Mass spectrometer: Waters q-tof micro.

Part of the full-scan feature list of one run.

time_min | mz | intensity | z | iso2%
7.59 | 271.243 | 2.9e3 | 1 | -
7.59 | 235.242 | 1.9e3 | - | -
7.59 | 125.133 | 1.8e3 | - | -
7.59 | 83.086 | 1.8e3 | - | -
7.59 | 934.791 | 1.4e3 | - | -
7.61 | 1158.091 | 5.5e3 | 1 | -
7.61 | 97.101 | 2.7e3 | - | -
7.61 | 569.532 | 2.4e3 | - | -
7.61 | 191.179 | 2.3e3 | 1 | -
7.61 | 231.211 | 2.0e3 | - | -
7.61 | 119.086 | 2.0e3 | - | -
7.61 | 230.198 | 1.6e3 | - | -
7.61 | 69.070 | 1.4e3 | - | -
7.61 | 470.432 | 1.4e3 | - | -
7.61 | 738.695 | 1.4e3 | 1 | -
7.61 | 1163.047 | 7.5e3 | - | -
7.61 | 177.164 | 3.9e3 | 1 | -
7.61 | 107.086 | 2.6e3 | - | -
7.61 | 927.737 | 2.5e3 | - | -
7.61 | 1176.005 | 1.6e3 | 1 | -
7.61 | 908.765 | 1.4e3 | 1 | -
7.61 | 187.148 | 1.5e3 | - | -
7.62 | 261.254 | 2.4e3 | - | -
7.62 | 697.593 | 1.7e3 | 1 | -
7.62 | 735.546 | 2.4e3 | 1 | -
7.62 | 719.575 | 1.1e4 | 1 | 20
7.63 | 932.798 | 1.5e3 | - | -
7.64 | 947.792 | 1.6e3 | - | -
7.64 | 1008.831 | 1.8e3 | 1 | -
7.64 | 865.554 | 1.7e3 | - | -
7.64 | 663.454 | 1.0e4 | 1 | 12
7.64 | 930.789 | 5.8e3 | 1 | -
7.65 | 313.286 | 1.4e3 | - | -
7.65 | 937.792 | 2.1e3 | - | -
7.65 | 1024.841 | 1.4e3 | - | -
7.66 | 998.817 | 4.2e3 | 1 | -
7.66 | 576.508 | 4.3e3 | - | -
7.66 | 604.537 | 3.2e3 | - | -
7.66 | 790.552 | 1.5e3 | 1 | -
7.66 | 963.819 | 1.5e3 | - | -
7.66 | 894.707 | 1.4e3 | - | -
7.67 | 859.751 | 1.6e3 | - | -
7.67 | 899.777 | 2.1e3 | - | -
7.67 | 999.847 | 1.8e3 | - | -
7.67 | 1034.847 | 1.9e3 | 1 | 32
7.68 | 603.534 | 6.6e3 | - | -
7.69 | 575.504 | 8.6e3 | - | -
7.69 | 815.652 | 6.2e3 | 1 | 22
7.69 | 972.804 | 5.9e3 | 1 | -
7.69 | 836.752 | 3.9e3 | 1 | 13
7.69 | 858.754 | 2.5e3 | - | -
7.69 | 876.706 | 1.5e3 | - | -
7.69 | 823.752 | 5.2e3 | 1 | -
7.69 | 549.492 | 1.9e3 | - | -
7.69 | 901.810 | 1.8e3 | - | -
7.69 | 837.739 | 1.5e3 | - | -
7.69 | 495.438 | 1.4e3 | - | -
7.69 | 577.517 | 3.8e3 | 1 | -
7.69 | 601.518 | 2.9e3 | 1 | -
7.69 | 1006.796 | 2.0e3 | - | -
7.70 | 773.663 | 1.0e4 | 1 | 17
7.70 | 1000.832 | 9.1e3 | 1 | 39
7.70 | 789.636 | 3.2e3 | 1 | -
7.70 | 827.702 | 3.0e3 | - | -
7.70 | 859.763 | 2.0e3 | - | -
7.70 | 1026.838 | 1.6e3 | - | -
7.70 | 809.734 | 3.9e3 | 1 | 17
7.70 | 960.808 | 1.8e3 | 1 | -
7.71 | 867.685 | 8.3e3 | 1 | -
7.71 | 888.786 | 5.3e3 | - | -
7.71 | 664.603 | 3.1e3 | 1 | 19
7.71 | 601.529 | 3.0e3 | - | -
7.71 | 549.487 | 1.7e3 | - | -
7.71 | 775.683 | 1.6e3 | - | -
7.71 | 996.834 | 6.9e3 | 1 | 31
7.71 | 669.558 | 3.7e3 | 1 | -
7.71 | 1084.865 | 1.9e3 | 1 | 39
7.71 | 941.807 | 1.6e3 | - | -
7.71 | 722.511 | 1.5e3 | - | -
7.71 | 970.820 | 9.1e3 | 1 | -
7.71 | 979.774 | 6.5e3 | 1 | -
7.71 | 849.767 | 5.6e3 | 1 | -
7.71 | 862.769 | 4.8e3 | - | -
7.72 | 841.669 | 6.4e3 | 1 | 23
7.72 | 911.789 | 5.5e3 | 1 | -
7.72 | 936.802 | 3.7e3 | - | -
7.72 | 383.331 | 2.1e3 | - | -
7.72 | 869.687 | 2.0e3 | - | -
7.72 | 905.750 | 3.5e3 | - | -
7.73 | 954.761 | 1.1e4 | - | -
7.73 | 996.747 | 2.5e3 | - | -
7.73 | 1026.849 | 2.9e3 | - | -
7.73 | 956.785 | 2.5e3 | - | -
7.73 | 1015.844 | 2.3e3 | 1 | -
7.73 | 816.661 | 2.1e3 | - | -
7.73 | 915.742 | 2.1e3 | 1 | -
7.73 | 941.754 | 1.6e3 | - | -
7.73 | 708.516 | 1.4e3 | - | -
7.74 | 910.786 | 7.6e3 | - | -
7.74 | 884.771 | 5.6e3 | - | -
7.74 | 691.621 | 2.6e3 | 1 | -
7.74 | 902.788 | 1.8e3 | - | -
7.74 | 969.732 | 9.8e3 | 1 | -
7.74 | 995.740 | 3.1e3 | - | -
7.74 | 991.857 | 1.9e3 | - | -
7.74 | 972.729 | 1.4e3 | - | -
7.74 | 1027.851 | 2.5e3 | 1 | -
7.74 | 708.503 | 1.5e3 | - | -
7.74 | 889.722 | 1.5e3 | 1 | -
7.75 | 989.831 | 8.2e3 | 1 | -
7.75 | 885.773 | 4.1e3 | - | -
7.75 | 902.816 | 2.5e3 | - | -
7.75 | 968.839 | 2.2e3 | 1 | -
7.75 | 931.752 | 1.8e3 | - | -
7.75 | 876.791 | 1.8e3 | - | -
7.75 | 602.526 | 1.4e3 | - | -
7.75 | 549.491 | 1.4e3 | - | -
7.75 | 859.755 | 1.4e3 | - | -
7.75 | 893.701 | 8.6e3 | 1 | 35
7.75 | 915.774 | 1.8e3 | - | -
7.76 | 1005.789 | 2.7e3 | 1 | 27
7.76 | 901.727 | 9.6e3 | 1 | -
7.76 | 937.801 | 6.3e3 | 1 | -
7.76 | 917.701 | 5.6e3 | 1 | -
7.76 | 942.825 | 5.2e3 | 1 | 29
7.76 | 853.729 | 2.9e3 | - | -
7.78 | 757.673 | 2.6e3 | 1 | -
7.78 | 721.590 | 1.2e4 | 1 | 15
7.78 | 479.445 | 1.7e3 | 1 | -
7.78 | 699.609 | 1.6e3 | - | -
7.78 | 906.743 | 1.6e3 | - | -
7.78 | 753.715 | 1.4e3 | - | -
7.79 | 737.564 | 6.1e3 | 1 | 23
7.79 | 453.431 | 3.7e3 | 1 | -
7.79 | 841.683 | 2.1e3 | - | -
7.79 | 902.788 | 1.7e3 | - | -
7.79 | 161.132 | 1.5e3 | - | -
7.79 | 995.748 | 2.4e3 | - | -
7.80 | 1036.868 | 8.4e3 | - | -
7.80 | 711.549 | 5.2e3 | 1 | 19
7.80 | 1038.876 | 2.3e3 | - | -
7.80 | 673.592 | 1.5e3 | - | -
7.80 | 876.780 | 2.6e3 | - | -
7.80 | 1015.848 | 2.0e3 | - | -
7.80 | 863.786 | 1.8e3 | - | -
7.80 | 889.810 | 1.5e3 | - | -
7.80 | 778.726 | 1.4e3 | 1 | -
7.81 | 731.654 | 1.8e3 | - | -
7.81 | 882.706 | 1.6e3 | - | -
7.81 | 839.711 | 4.9e3 | 1 | 29
7.81 | 1026.850 | 2.2e3 | 1 | -
7.81 | 970.732 | 2.0e3 | - | -
7.82 | 916.815 | 3.7e3 | 1 | 17
7.82 | 813.694 | 3.2e3 | - | -
7.82 | 855.686 | 3.0e3 | 1 | -
7.82 | 866.734 | 2.8e3 | 1 | -
7.82 | 880.751 | 1.6e3 | - | -
7.82 | 1021.759 | 1.4e3 | - | -
7.82 | 979.763 | 2.4e3 | - | -
7.82 | 896.777 | 2.3e3 | - | -
7.82 | 837.766 | 1.4e3 | - | -
7.82 | 1014.856 | 1.4e3 | - | -
7.83 | 991.845 | 9.2e3 | 1 | -
7.83 | 721.507 | 3.5e3 | 1 | -
7.83 | 915.810 | 2.3e3 | - | -
7.83 | 790.559 | 1.6e3 | - | -
7.83 | 830.675 | 1.6e3 | 1 | -
7.83 | 1037.873 | 6.3e3 | - | -
7.83 | 1060.871 | 3.6e3 | 1 | 80
7.83 | 814.697 | 1.8e3 | - | -
7.83 | 829.665 | 1.7e3 | - | -
7.83 | 865.728 | 4.2e3 | - | -
7.83 | 907.713 | 2.5e3 | - | -
7.84 | 971.747 | 1.2e4 | 1 | 33
7.84 | 956.778 | 1.2e4 | 1 | -
7.84 | 881.697 | 2.8e3 | 1 | -
7.84 | 996.748 | 1.5e3 | - | -
7.84 | 1062.912 | 1.5e3 | - | -
7.84 | 861.773 | 9.3e3 | - | -
7.84 | 747.605 | 2.1e3 | 1 | -
7.84 | 988.835 | 2.0e3 | - | -
7.84 | 763.576 | 1.8e3 | - | -
7.84 | 787.679 | 1.6e3 | - | -
7.84 | 782.724 | 5.6e3 | 1 | 17
7.84 | 1008.829 | 1.9e3 | - | -
7.85 | 887.788 | 9.1e3 | 1 | -
7.85 | 742.651 | 8.0e3 | 1 | -
7.85 | 1032.834 | 3.4e3 | 1 | 26
7.85 | 993.846 | 2.8e3 | - | -
7.85 | 866.727 | 2.4e3 | - | -
7.85 | 912.828 | 2.2e3 | - | -
7.85 | 1027.849 | 1.8e3 | - | -
7.85 | 853.724 | 1.4e3 | - | -
7.85 | 1006.816 | 4.9e3 | - | -
7.85 | 880.773 | 2.9e3 | - | -
7.85 | 1018.859 | 1.9e3 | - | -
7.85 | 856.682 | 1.4e3 | 1 | -
7.86 | 862.779 | 4.5e3 | - | -
7.86 | 962.816 | 3.0e3 | 1 | -
7.86 | 906.807 | 1.5e3 | - | -
7.86 | 953.831 | 1.1e4 | 1 | -
7.86 | 997.761 | 4.9e3 | 1 | 30
7.86 | 932.780 | 3.6e3 | - | -
7.86 | 980.858 | 2.6e3 | 1 | 63
7.86 | 854.756 | 1.5e3 | - | -
7.86 | 820.738 | 6.1e3 | - | -
7.86 | 906.758 | 2.7e3 | - | -
7.87 | 326.382 | 1.6e3 | - | -
7.88 | 960.832 | 2.0e3 | - | -
7.88 | 988.848 | 1.8e3 | - | -
7.88 | 604.537 | 1.8e3 | - | -
7.88 | 809.733 | 2.7e3 | 1 | -
7.88 | 1006.806 | 2.4e3 | - | -
7.88 | 1077.930 | 1.6e3 | - | -
7.89 | 886.786 | 1.0e4 | - | -
7.89 | 891.742 | 3.3e3 | 1 | -
7.89 | 839.715 | 1.9e3 | - | -
7.89 | 722.512 | 1.6e3 | - | -
7.89 | 716.634 | 8.9e3 | 1 | 13
7.89 | 937.802 | 3.0e3 | - | -
7.89 | 933.723 | 1.7e3 | - | -
7.89 | 993.854 | 1.6e3 | - | -
7.89 | 913.802 | 1.1e4 | 1 | -
7.89 | 737.562 | 3.2e3 | 1 | -
7.89 | 806.758 | 2.5e3 | 1 | -
7.89 | 918.766 | 2.4e3 | - | -
7.89 | 780.743 | 1.4e3 | 1 | -
7.90 | 893.700 | 1.0e4 | 1 | -
7.90 | 721.588 | 3.5e3 | 1 | 17
7.90 | 1030.869 | 1.5e3 | 1 | -
7.90 | 999.791 | 1.5e3 | - | -
7.90 | 958.819 | 9.0e3 | 1 | 37
7.90 | 974.817 | 3.5e3 | - | -
7.90 | 980.845 | 2.8e3 | - | -
7.90 | 790.553 | 1.6e3 | - | -
7.90 | 781.754 | 1.6e3 | - | -
7.90 | 1028.876 | 1.5e3 | - | -
7.91 | 1007.808 | 4.3e3 | 1 | 28
7.91 | 1018.859 | 2.3e3 | - | -
7.91 | 1024.781 | 2.0e3 | 1 | -
7.91 | 1006.824 | 1.7e3 | - | -
7.91 | 1043.871 | 2.0e3 | 1 | -
7.91 | 567.515 | 1.7e3 | - | -
7.92 | 981.790 | 6.3e3 | 1 | -
7.92 | 1017.862 | 3.8e3 | - | -
7.92 | 943.774 | 3.4e3 | 1 | -
7.92 | 1023.777 | 2.7e3 | - | -
7.92 | 969.794 | 1.9e3 | - | -
7.93 | 1051.910 | 2.0e3 | 1 | 40
7.93 | 891.795 | 4.2e3 | - | -
7.93 | 883.794 | 2.0e3 | - | -
7.93 | 1030.877 | 1.6e3 | - | -
7.93 | 919.755 | 1.5e3 | - | -
7.94 | 645.576 | 1.7e3 | - | -
7.94 | 708.521 | 1.4e3 | - | -
7.95 | 912.801 | 1.2e4 | - | -
7.95 | 917.755 | 3.4e3 | - | -
7.95 | 640.602 | 2.9e3 | 1 | -
7.95 | 856.779 | 1.6e3 | 1 | -
7.95 | 577.519 | 4.3e3 | - | -
7.95 | 882.787 | 3.7e3 | - | -
7.95 | 367.335 | 2.1e3 | 1 | -
7.95 | 645.551 | 1.8e3 | - | -
7.96 | 161.132 | 2.4e3 | - | -
7.96 | 908.816 | 1.6e3 | - | -
7.96 | 147.117 | 1.4e3 | - | -
7.96 | 964.838 | 5.6e3 | - | -
7.96 | 964.832 | 4.7e3 | - | -
7.96 | 865.784 | 4.2e3 | 1 | -
7.96 | 1028.864 | 3.6e3 | 1 | -
7.96 | 903.726 | 1.9e3 | - | -
7.97 | 666.619 | 9.2e3 | 1 | -
7.97 | 578.524 | 2.1e3 | - | -
7.97 | 243.211 | 1.4e3 | - | -
7.97 | 878.808 | 6.7e3 | - | -
7.97 | 671.574 | 5.3e3 | 1 | 16
7.97 | 909.803 | 1.9e3 | - | -
7.98 | 549.487 | 3.2e3 | - | -
7.98 | 603.536 | 2.7e3 | - | -
7.98 | 838.771 | 4.2e3 | - | -
7.98 | 998.854 | 3.3e3 | 1 | 35
7.98 | 1024.864 | 2.5e3 | 1 | -
7.98 | 1054.875 | 1.5e3 | - | -
7.98 | 861.744 | 1.4e3 | - | -
7.98 | 938.817 | 9.0e3 | - | -
7.98 | 817.668 | 5.5e3 | 1 | -
7.98 | 883.781 | 2.4e3 | - | -
7.98 | 523.470 | 2.4e3 | - | -
7.98 | 551.501 | 2.3e3 | 1 | -
7.98 | 971.738 | 1.6e3 | - | -
7.99 | 908.798 | 2.8e3 | - | -
7.99 | 955.869 | 2.4e3 | - | -
7.99 | 949.743 | 2.2e3 | - | -
7.99 | 973.742 | 1.5e3 | - | -
7.99 | 856.731 | 1.8e3 | - | -
8.00 | 990.847 | 2.6e3 | - | -
8.00 | 1017.861 | 2.4e3 | - | -
8.00 | 944.777 | 1.4e3 | - | -
8.00 | 872.696 | 1.4e3 | - | -
8.00 | 697.590 | 6.9e3 | 1 | 10
8.00 | 994.849 | 1.5e3 | - | -
8.01 | 917.822 | 4.6e3 | - | -
8.01 | 1018.867 | 1.8e3 | - | -
8.01 | 944.828 | 1.5e3 | - | -
8.01 | 996.870 | 2.7e3 | - | -
8.01 | 713.565 | 2.0e3 | - | -
8.01 | 997.790 | 1.7e3 | - | -
8.01 | 908.788 | 2.9e3 | - | -
8.01 | 934.807 | 2.9e3 | - | -
8.01 | 917.748 | 1.7e3 | - | -
8.02 | 882.768 | 2.0e3 | - | -
8.02 | 918.763 | 1.4e3 | - | -
8.03 | 971.745 | 5.6e3 | 1 | -
8.03 | 992.848 | 4.5e3 | - | -
8.03 | 970.854 | 5.7e3 | 1 | 27
8.03 | 929.753 | 7.3e3 | 1 | -
8.03 | 945.716 | 2.7e3 | - | -
8.04 | 945.730 | 4.2e3 | 1 | -
8.04 | 867.754 | 2.9e3 | - | -
8.04 | 1006.860 | 1.5e3 | - | -
8.04 | 723.605 | 1.2e4 | 1 | -
8.04 | 739.581 | 5.2e3 | 1 | 32
8.04 | 811.769 | 2.8e3 | - | -
8.05 | 701.617 | 2.1e3 | 1 | -
8.05 | 781.750 | 2.9e3 | - | -
8.05 | 911.740 | 1.8e3 | - | -
8.06 | 993.860 | 1.0e4 | 1 | -
8.06 | 930.834 | 5.5e3 | - | -
8.06 | 960.821 | 4.2e3 | 1 | -
8.06 | 780.743 | 3.6e3 | - | -
8.06 | 934.785 | 3.5e3 | - | -
8.06 | 939.813 | 2.3e3 | - | -
8.06 | 1065.905 | 2.0e3 | - | -
8.06 | 959.797 | 5.6e3 | - | -
8.06 | 956.856 | 3.7e3 | - | -
8.06 | 785.697 | 2.8e3 | 1 | -
8.06 | 383.331 | 2.4e3 | - | -
8.06 | 966.816 | 1.9e3 | - | -
8.06 | 918.824 | 1.5e3 | - | -
8.06 | 507.476 | 2.4e3 | - | -
8.06 | 815.707 | 2.2e3 | - | -
8.06 | 808.760 | 1.6e3 | 1 | -
8.06 | 832.767 | 1.6e3 | - | -
8.06 | 812.740 | 1.6e3 | - | -
8.06 | 807.761 | 1.5e3 | - | -
8.07 | 811.783 | 2.0e3 | - | -
8.07 | 918.837 | 1.8e3 | - | -
8.07 | 881.744 | 1.8e3 | - | -
8.08 | 893.757 | 7.7e3 | 1 | -
8.08 | 759.683 | 3.1e3 | 1 | -
8.08 | 698.602 | 1.7e3 | - | -
8.08 | 869.687 | 1.7e3 | - | -
8.08 | 976.856 | 1.6e3 | - | -
8.08 | 481.461 | 6.1e3 | 1 | -
8.08 | 909.731 | 4.2e3 | 1 | -
8.08 | 891.812 | 4.1e3 | 1 | -
8.08 | 754.726 | 3.0e3 | 1 | -
8.08 | 708.507 | 1.5e3 | - | -
8.08 | 883.716 | 6.8e3 | 1 | 29
8.08 | 1020.876 | 2.7e3 | - | -
8.08 | 944.833 | 2.0e3 | - | -
8.08 | 1064.898 | 1.9e3 | - | -
8.08 | 698.590 | 1.8e3 | - | -
8.08 | 806.767 | 1.4e3 | - | -
8.09 | 904.819 | 6.0e3 | - | -
8.09 | 944.846 | 1.9e3 | - | -
8.09 | 1007.872 | 1.9e3 | - | -
8.09 | 983.805 | 8.2e3 | 1 | 31
8.09 | 976.762 | 1.5e3 | - | -
8.09 | 999.776 | 5.3e3 | - | -
8.09 | 935.818 | 3.8e3 | - | -
8.09 | 940.820 | 3.5e3 | - | -
8.09 | 895.709 | 2.9e3 | - | -
8.10 | 929.736 | 3.1e3 | - | -
8.10 | 186.222 | 1.5e3 | - | -
8.10 | 841.725 | 1.0e4 | 1 | 16
8.10 | 857.700 | 4.8e3 | 1 | 25
8.10 | 749.620 | 2.6e3 | 1 | -
8.10 | 1007.883 | 2.3e3 | - | -
8.10 | 765.599 | 2.1e3 | - | -
8.10 | 744.665 | 1.1e4 | 1 | 17
8.10 | 1019.874 | 4.1e3 | - | -
8.10 | 750.620 | 1.8e3 | - | -
8.11 | 908.803 | 1.2e4 | 1 | -
8.11 | 810.755 | 1.2e4 | 1 | 16
8.11 | 885.707 | 1.8e3 | - | -
8.11 | 771.684 | 1.7e3 | 1 | -
8.12 | 913.763 | 4.5e3 | - | -
8.12 | 815.710 | 3.3e3 | 1 | -
8.12 | 995.866 | 3.3e3 | - | -
8.12 | 831.683 | 2.1e3 | - | -
8.12 | 976.771 | 1.5e3 | 1 | -
8.13 | 1004.864 | 9.7e3 | - | -
8.13 | 982.867 | 3.6e3 | - | -
8.13 | 935.823 | 2.4e3 | - | -
8.13 | 1001.787 | 2.2e3 | - | -
8.13 | 923.826 | 1.9e3 | - | -
8.13 | 770.672 | 1.4e3 | - | -
8.13 | 887.745 | 3.8e3 | - | -
8.13 | 1009.823 | 3.3e3 | 1 | 32
